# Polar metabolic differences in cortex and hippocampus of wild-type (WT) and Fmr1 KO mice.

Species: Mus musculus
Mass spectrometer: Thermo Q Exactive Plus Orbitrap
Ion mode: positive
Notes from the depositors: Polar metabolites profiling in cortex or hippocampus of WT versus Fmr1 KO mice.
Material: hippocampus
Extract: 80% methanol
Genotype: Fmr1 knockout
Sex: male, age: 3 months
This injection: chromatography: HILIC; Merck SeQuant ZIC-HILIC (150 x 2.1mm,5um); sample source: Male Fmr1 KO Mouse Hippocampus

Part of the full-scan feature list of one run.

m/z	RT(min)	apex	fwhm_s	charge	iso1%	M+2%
74.097	0.10	3.3e6	6	-	-	-
74.097	0.17	5.3e6	16	-	-	-
88.076	0.17	3.7e6	17	-	-	-
215.154	0.17	2.6e6	10	1	15	-
104.107	0.17	2.2e6	10	-	-	-
113.108	0.17	9.5e5	32	-	-	-
168.069	0.17	8.9e5	9	-	-	-
86.097	0.17	7.1e5	18	1	5	-
155.154	0.22	4.4e6	12	-	-	-
144.982	0.22	3.1e6	13	-	-	-
172.112	0.22	6.6e5	10	-	-	-
146.980	0.27	1.4e6	13	-	-	-
114.066	0.37	1.2e6	6	-	-	-
104.071	0.37	1.2e6	10	-	-	-
144.982	0.39	3.6e6	4	1	6	55
158.096	0.39	2.7e6	6	-	-	-
74.097	0.41	4.2e6	7	-	-	-
104.071	0.44	1.3e6	20	-	-	-
74.097	0.49	5.7e6	10	-	-	-
88.076	0.49	3.7e6	13	-	-	-
171.149	0.56	8.6e6	12	-	-	-
158.096	0.56	5.7e6	12	-	-	-
172.112	0.56	7.0e5	18	1	10	-
146.980	0.61	2.1e6	9	1	5	-
171.149	0.63	8.4e6	13	-	-	-
88.076	0.63	3.9e6	41	-	-	-
185.111	0.63	1.0e6	10	-	-	-
123.055	0.80	1.7e6	23	-	-	-
144.982	0.83	3.3e6	9	1	4	48
171.149	1.02	7.7e6	31	-	-	-
74.097	1.02	4.9e6	9	-	-	-
104.107	1.02	1.6e6	6	-	-	-
144.982	1.05	2.6e6	7	-	-	-
104.071	1.05	1.3e6	26	-	-	-
171.113	1.07	1.7e6	35	-	-	-
158.096	1.15	5.0e6	12	-	-	-
155.154	1.15	2.9e6	15	1	10	-
114.066	1.15	2.3e6	58	-	-	-
123.055	1.15	1.6e6	6	-	-	-
104.107	1.15	1.6e6	6	-	-	-
113.108	1.15	1.2e6	35	-	-	-
111.092	1.15	7.3e5	19	1	6	-
158.096	1.19	2.9e6	12	-	-	-
144.982	1.24	6.5e6	6	1	4	45
103.956	1.24	8.9e5	6	-	-	-
113.108	1.27	1.1e6	10	-	-	-
123.055	1.29	1.7e6	13	-	-	-
130.159	1.32	8.9e6	42	1	0	-
74.097	1.32	4.7e6	15	-	-	-
88.076	1.32	3.7e6	23	-	-	-
104.107	1.32	1.0e6	16	-	-	-
131.162	1.32	8.2e5	31	-	-	-
171.113	1.36	2.0e6	15	-	-	-
144.982	1.39	2.4e6	9	-	-	-
836.543	1.41	8.1e6	10	1	53	17
599.503	1.41	1.7e6	9	1	38	10
625.519	1.41	9.6e5	9	1	42	-
577.519	1.41	7.9e5	9	1	39	9
627.535	1.44	5.2e6	10	1	45	11
904.590	1.44	1.7e6	10	1	54	18
790.560	1.44	1.3e6	12	1	50	84
788.543	1.44	1.2e6	10	1	43	-
762.528	1.44	1.1e6	12	1	47	46
887.563	1.44	1.1e6	9	1	51	15
812.543	1.44	1.0e6	10	1	50	-
806.569	1.46	1.5e6	12	1	52	-
748.527	1.46	9.1e5	13	1	49	-
776.558	1.46	7.7e5	16	1	55	24
782.569	1.49	2.8e6	10	1	49	18
768.553	1.49	1.3e6	17	1	52	14
808.586	1.49	8.4e5	12	1	52	-
760.584	1.51	8.9e6	20	1	45	17
810.600	1.51	1.7e6	13	1	55	17
732.554	1.51	1.4e6	13	1	43	-
706.538	1.51	7.2e5	12	1	40	11
786.600	1.51	7.0e5	19	1	53	-
734.569	1.53	7.1e6	23	1	43	12
731.605	1.53	2.6e6	30	1	45	11
157.079	1.53	1.7e6	13	-	-	-
788.615	1.53	1.1e6	33	1	49	-
184.073	1.53	6.6e5	33	-	-	-
657.234	1.63	1.3e7	11	1	30	8
73.026	1.63	7.0e5	11	-	-	-
566.550	1.65	6.5e5	16	1	38	8
366.139	1.68	3.7e6	22	1	15	3
919.492	1.68	2.4e6	14	2	88	-
155.154	1.73	2.1e6	12	-	-	-
215.154	1.73	1.8e6	6	-	-	-
104.107	1.73	9.6e5	6	-	-	-
258.243	1.75	7.5e5	24	1	16	-
522.355	1.77	9.6e5	30	1	30	-
317.211	1.77	9.1e5	13	1	19	-
496.339	1.80	7.0e6	25	1	27	-
183.078	1.80	3.3e6	20	-	-	-
144.982	1.80	1.7e6	7	-	-	-
370.258	1.80	1.4e6	12	1	21	-
524.371	1.80	1.1e6	32	1	30	-
335.221	1.80	9.7e5	16	1	26	-
155.047	1.80	8.6e5	17	-	-	-
146.980	1.80	7.3e5	7	-	-	-
255.159	1.82	3.3e6	10	1	16	-
272.185	1.82	9.1e5	10	1	16	-
191.143	1.85	9.4e5	17	1	13	-
195.138	1.85	7.3e5	16	1	14	-
233.117	1.87	2.4e6	9	1	15	6
251.128	1.87	2.1e6	10	1	15	-
107.049	1.87	1.2e6	16	1	7	-
135.080	1.87	1.1e6	19	1	11	-
163.112	1.89	5.8e6	12	1	13	-
290.269	1.89	4.0e6	17	1	18	-
111.081	1.89	9.9e5	17	1	8	-
113.060	1.89	8.4e5	17	-	-	-
109.101	1.89	7.4e5	17	1	13	-
123.081	1.92	4.4e6	14	1	10	-
97.065	1.92	2.1e6	14	1	7	-
115.076	1.92	1.2e6	14	1	7	-
169.086	1.92	1.1e6	13	1	11	-
95.086	1.92	1.0e6	17	-	-	-
141.091	1.92	8.0e5	16	1	10	-
101.060	1.92	7.9e5	14	-	-	-
99.044	1.92	7.8e5	16	-	-	-
137.096	1.92	6.8e5	17	1	11	-
344.279	1.92	6.7e5	14	1	23	-
121.101	1.94	1.0e6	16	1	12	-
183.102	1.97	6.5e5	13	1	11	-
226.180	1.99	6.1e6	9	1	14	-
244.190	1.99	2.3e6	9	1	14	-
156.138	2.01	7.6e5	14	1	9	-
657.234	2.04	1.1e7	7	1	27	7
548.540	2.04	1.4e6	7	1	40	7
566.550	2.04	1.0e6	7	1	35	-
212.164	2.04	7.0e5	7	-	-	-
274.092	2.06	7.0e6	9	1	12	1
292.102	2.06	2.9e6	9	1	12	-
239.139	2.06	2.5e6	9	1	13	-
239.148	2.06	1.1e6	7	-	-	-
948.329	2.06	1.1e6	12	1	47	12
198.149	2.06	1.0e6	4	-	-	-
121.029	2.06	8.1e5	9	-	-	-
116.071	2.09	6.8e5	17	-	-	-
144.982	2.16	3.0e6	4	-	-	-
195.123	2.16	1.7e6	22	1	9	-
146.980	2.16	1.4e6	6	-	-	-
260.185	2.16	7.1e5	25	1	13	-
171.113	2.23	2.7e6	10	-	-	-
213.098	2.26	1.3e6	44	1	11	5
114.092	2.33	6.1e6	20	1	7	-
123.055	2.33	1.2e6	17	-	-	-
104.107	2.35	2.1e6	6	-	-	-
155.154	2.40	2.1e6	7	1	9	-
215.154	2.40	1.2e6	9	-	-	-
144.982	2.43	3.9e6	6	-	-	-
146.980	2.43	1.8e6	6	-	-	-
104.071	2.43	1.5e6	46	-	-	-
123.055	2.43	1.3e6	10	-	-	-
83.061	2.43	6.6e5	20	1	5	-
151.096	2.60	1.0e6	29	1	7	-
74.097	2.62	3.7e6	13	-	-	-
144.982	2.62	2.9e6	10	-	-	-
157.079	2.62	1.8e6	25	-	-	-
146.980	2.62	1.4e6	10	1	3	-
88.076	2.67	3.4e6	46	-	-	-
113.108	2.67	1.5e6	38	-	-	-
298.097	2.67	7.3e5	30	-	-	-
123.055	2.74	1.2e8	6	-	-	-
80.050	2.74	7.6e5	6	-	-	-
155.154	2.76	3.1e6	6	1	9	-
158.096	2.76	3.0e6	6	-	-	-
215.154	2.76	1.8e6	6	-	-	-
113.108	2.76	1.4e6	6	-	-	-
104.107	2.76	1.4e6	10	-	-	-
530.529	2.76	1.0e6	6	1	37	-
264.268	2.76	6.4e5	6	-	-	-
144.982	2.79	2.3e6	6	-	-	-
74.097	2.84	7.1e6	14	-	-	-
124.052	2.84	2.0e6	7	-	-	-
113.108	2.84	1.6e6	20	-	-	-
123.048	2.88	8.6e5	19	-	-	-
194.085	2.88	6.3e5	49	-	-	-
123.051	2.91	2.6e6	12	-	-	-
123.047	2.93	6.4e5	14	-	-	-
80.050	2.96	3.2e6	17	1	8	-
123.055	2.98	4.4e8	13	-	-	-
74.097	2.98	1.3e7	6	1	5	-
158.096	2.98	6.9e6	9	1	11	-
88.076	2.98	4.1e6	27	-	-	-
86.097	2.98	1.8e6	6	-	-	-
146.980	2.98	1.4e6	9	-	-	-
96.045	2.98	8.2e5	22	-	-	-
90.092	2.98	7.4e5	6	-	-	-
172.112	2.98	6.5e5	6	-	-	-
119.060	3.00	6.4e5	23	-	-	-
123.055	3.05	4.3e8	9	1	7	-
124.052	3.05	3.4e6	19	1	8	-
80.050	3.08	3.0e6	16	-	-	-
123.052	3.10	2.8e6	7	-	-	-
123.063	3.15	1.0e6	22	-	-	-
153.066	3.15	9.5e5	16	1	12	-
246.170	3.17	1.5e6	56	1	15	-
158.096	3.24	3.3e6	6	1	13	2
